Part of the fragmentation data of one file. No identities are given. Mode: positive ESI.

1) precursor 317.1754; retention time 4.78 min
92.0280 : 56
160.0762 : 57
295.1805 : 62
309.1598 : 55
317.1754 : 100

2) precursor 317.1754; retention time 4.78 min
92.0258 : 75
160.0756 : 62
309.1584 : 100
317.1752 : 88

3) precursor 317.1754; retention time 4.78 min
295.1787 : 100

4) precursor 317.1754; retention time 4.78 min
295.1803 : 100
317.1748 : 96

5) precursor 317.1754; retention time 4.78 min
295.1806 : 100

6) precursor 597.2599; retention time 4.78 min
597.2602 : 100

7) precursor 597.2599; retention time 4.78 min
92.0279 : 34
110.0962 : 99
597.2559 : 100

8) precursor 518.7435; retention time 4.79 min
195.1015 : 29
309.1177 : 27
471.1712 : 51
472.1758 : 8
518.7440 : 100

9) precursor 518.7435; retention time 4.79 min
219.0190 : 23
237.0290 : 25
261.0291 : 41
279.0388 : 100
321.0497 : 58
498.2316 : 78
498.7334 : 23

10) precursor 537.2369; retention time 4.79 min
195.1015 : 10
309.1177 : 9
423.3262 : 15
424.3306 : 5
467.3158 : 17
468.3178 : 6
469.3313 : 66
470.3340 : 20
471.1712 : 18
471.3387 : 4
485.3264 : 15
486.3290 : 6
498.2288 : 9
537.2373 : 100

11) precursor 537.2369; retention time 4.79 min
203.1804 : 11
219.0177 : 19
233.1537 : 16
237.0274 : 24
261.0280 : 23
279.0390 : 100
321.0500 : 47
339.0433 : 11
423.3264 : 13
498.2279 : 26
498.7323 : 28
537.2334 : 21

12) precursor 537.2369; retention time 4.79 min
237.0278 : 39
279.0366 : 100
321.0483 : 38
